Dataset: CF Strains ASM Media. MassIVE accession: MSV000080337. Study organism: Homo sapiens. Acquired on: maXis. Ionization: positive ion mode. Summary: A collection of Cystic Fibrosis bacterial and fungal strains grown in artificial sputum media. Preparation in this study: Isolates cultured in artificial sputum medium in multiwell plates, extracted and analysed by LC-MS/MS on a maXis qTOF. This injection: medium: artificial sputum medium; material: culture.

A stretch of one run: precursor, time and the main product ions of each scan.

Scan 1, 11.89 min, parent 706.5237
strong (>30%): 706.526 594.406
medium (5-30%): 665.344 647.369 608.568 595.420 586.440 577.502 474.315 444.879 393.193 260.162 260.126 226.952 176.133 128.035 109.069 106.067

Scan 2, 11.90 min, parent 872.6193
strong (>30%): 872.624
medium (5-30%): 870.615 816.587 812.623 738.381 717.422 532.322 474.804 420.184 389.257 374.231 334.161 325.138 274.184 272.160 203.123 115.068 87.044

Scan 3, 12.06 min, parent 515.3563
strong (>30%): 515.355
medium (5-30%): 513.469 513.339 512.502 426.793 415.818 282.973 275.219 275.183 274.240 274.177 270.255 261.175 260.161 238.245 173.081 166.100 88.073

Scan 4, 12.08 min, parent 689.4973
strong (>30%): 689.498 577.368
medium (5-30%): 687.510 687.435 686.432 578.373 488.283 354.132 351.339 269.136 239.058 211.058 210.224 200.126 149.065 133.087 130.154 101.069

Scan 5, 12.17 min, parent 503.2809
strong (>30%): 503.278
medium (5-30%): 501.530 501.408 473.266 473.167 457.279 452.199 388.280 378.310 336.825 335.226 296.995 283.260 234.172 223.215 168.085 160.043 135.018

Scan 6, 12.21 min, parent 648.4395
strong (>30%): 646.554 646.397 633.729 632.628 606.975 571.365 526.952 372.970 302.281 280.264 264.264 262.249 245.864 233.169 186.121 175.132 157.102 117.090

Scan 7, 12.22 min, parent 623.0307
strong (>30%): 623.033 558.017 541.007 540.009 455.991 270.974 205.971
medium (5-30%): 621.514 620.401 477.996 415.963 287.950 274.928 263.165 248.916 247.929 241.165 187.034

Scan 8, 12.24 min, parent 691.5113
strong (>30%): 691.512
medium (5-30%): 689.497 580.403 579.386 577.375
weak (<5%): 689.443 684.214 578.388 577.340 510.138 465.246 298.131 247.119 242.069 241.070 211.090 137.970 117.101

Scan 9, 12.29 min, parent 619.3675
strong (>30%): 619.368
medium (5-30%): 617.422 616.463 615.360 614.620 540.015 506.373 477.992 449.306 395.979 338.331 282.271 190.898 177.087 174.980 170.102 133.971 104.056

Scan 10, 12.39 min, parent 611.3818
strong (>30%): 609.342 357.066 355.066 239.093
medium (5-30%): 611.387 608.330 503.331 415.033 356.072 337.242 327.965 300.056 299.059 241.106 240.095 203.125 196.099 133.087

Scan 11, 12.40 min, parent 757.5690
strong (>30%): 757.570 184.072
medium (5-30%): 755.574 754.536 690.884 689.531 673.001 647.519 645.454 526.418 349.265 282.286 251.157 177.118 175.134 164.012 149.135 87.042

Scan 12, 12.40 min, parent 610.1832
strong (>30%): 356.070 355.072 299.060 285.010
medium (5-30%): 417.035 416.036 373.085 357.072 344.974 301.057 286.014 268.996 266.996 239.096 225.033 149.062 148.070 57.054

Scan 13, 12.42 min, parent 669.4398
strong (>30%): 669.442
medium (5-30%): 666.597 648.460 592.496 284.264 257.254 252.266 243.076 241.071 239.054 239.008 224.247 221.046 210.114 151.073 141.061 139.038 87.046

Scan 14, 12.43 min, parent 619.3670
strong (>30%): 619.363 573.363 540.012
medium (5-30%): 617.467 616.458 558.005 457.971 456.001 455.222 418.997 393.958 327.345 299.059 287.946 266.993 264.297 203.102 152.062

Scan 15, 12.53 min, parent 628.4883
strong (>30%): 561.503 560.503
medium (5-30%): 625.410 583.528 562.505 549.406 528.451 520.684 519.356 518.346 477.293 411.368 366.332 331.188 292.974 264.261 173.154 99.080

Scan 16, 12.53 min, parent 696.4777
strong (>30%): 694.626 561.500 560.502
medium (5-30%): 655.049 562.507 537.344 399.267 363.162 325.213 322.206 266.997 253.080 226.255 200.119 177.126 131.033 122.024 111.082

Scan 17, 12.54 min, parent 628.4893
strong (>30%): 561.505 560.502
medium (5-30%): 625.396 625.298 585.061 562.503 518.342 507.412 461.309 445.303 399.239 383.225 348.279 296.914 293.168 232.148 212.096 205.108

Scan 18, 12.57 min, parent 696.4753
strong (>30%): 560.504
medium (5-30%): 694.625 599.535 562.506 561.509 560.589 559.460 507.349 406.293 371.318 278.108 261.169 253.067 239.249 162.994 161.086 158.018 140.121

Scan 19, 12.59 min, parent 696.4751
strong (>30%): 560.502
medium (5-30%): 694.619 694.507 693.358 561.505 560.556 549.494 523.945 485.282 424.309 398.440 307.219 283.263 261.143 259.220 258.161 253.083 189.163

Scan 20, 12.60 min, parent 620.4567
strong (>30%): 618.587 617.486 561.500 560.499 540.012 264.270
medium (5-30%): 573.363 562.508 541.001 506.350 478.000 433.974 415.969 413.204 411.170 292.919 124.123 123.117

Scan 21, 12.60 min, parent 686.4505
strong (>30%): 561.507 560.498
medium (5-30%): 684.583 624.018 611.533 578.364 562.505 560.611 484.442 465.252 295.114 282.271 264.265 242.296 239.052 224.054 203.122 123.078

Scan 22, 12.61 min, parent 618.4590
strong (>30%): 560.499
medium (5-30%): 616.583 615.582 615.135 561.584 561.497 558.022 540.007 537.295 507.374 477.988 476.002 470.372 446.295 357.065 331.954 328.216 80.947

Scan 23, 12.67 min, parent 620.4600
strong (>30%): 618.643 618.593 617.477 561.509 560.503 558.018 550.800 540.003 537.414 478.993 477.987 450.296 430.681 415.973 353.968 291.946 145.020 125.997

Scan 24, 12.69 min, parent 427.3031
strong (>30%): 427.302
medium (5-30%): 425.452 425.264 422.501 381.320 372.165 370.158 362.291 359.154 357.156 311.298 296.338 245.185 215.097 213.020 210.180 184.881 130.084

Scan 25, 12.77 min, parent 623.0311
strong (>30%): 623.036 621.376 620.899 620.495 620.370 619.424 619.366 362.753 264.265 189.946 82.954
medium (5-30%): 619.592 619.482 538.396 518.404 289.219 265.274 224.983

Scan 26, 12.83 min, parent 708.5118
strong (>30%): 663.451 607.389 552.333 551.328 496.265 495.266
medium (5-30%): 705.448 666.453 664.456 609.398 608.392 439.206 434.280 351.165 350.159 322.161 304.149 286.144

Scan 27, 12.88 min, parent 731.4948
strong (>30%): 687.441 686.439
medium (5-30%): 688.447 685.436

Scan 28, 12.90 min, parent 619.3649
strong (>30%): 619.365
medium (5-30%): 574.352 573.352 560.493 558.014 541.003 540.013 501.147 477.987 466.226 415.972 395.968 351.949 289.943 286.952 271.897 248.985 188.011

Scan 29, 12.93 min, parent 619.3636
strong (>30%): 619.359 539.994
medium (5-30%): 617.672 617.394 558.018 553.240 541.012 505.361 395.963 391.994 353.954 291.957 264.278 257.937 252.260 248.975 240.958 168.010

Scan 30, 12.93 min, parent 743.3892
strong (>30%): 685.434 664.455 663.453 607.387 551.328
medium (5-30%): 688.487 687.440 686.433 608.387 604.532 497.269 496.266 495.263 489.221 261.172 97.072 87.047 84.045

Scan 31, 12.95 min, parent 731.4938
strong (>30%): 687.442 686.438
medium (5-30%): 688.441 686.552 685.440 203.128

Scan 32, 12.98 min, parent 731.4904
strong (>30%): 687.439 686.440
medium (5-30%): 689.444 688.444 685.432 591.535 184.071
weak (<5%): 670.613

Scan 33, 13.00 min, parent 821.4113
strong (>30%): 686.431 685.436
medium (5-30%): 817.537 727.458 697.475 687.557 685.313 620.510 606.791 256.116 158.045 157.090 156.112 142.077 134.077 117.090 98.104 61.885

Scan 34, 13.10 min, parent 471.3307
strong (>30%): 471.332
medium (5-30%): 469.384 469.328 469.208 428.819 425.314 369.223 333.984 289.132 287.169 268.178 264.179 256.243 244.120 151.155 138.997 135.006 90.979

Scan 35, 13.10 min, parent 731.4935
strong (>30%): 688.450 687.443 686.441
medium (5-30%): 685.442 591.539 184.074

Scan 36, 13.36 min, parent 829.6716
strong (>30%): 184.073
medium (5-30%): 827.419 721.745 689.640 520.719 514.853 420.848 416.386 239.233 205.133 187.004 186.081 185.078 151.147 104.105 99.082 95.081 86.101
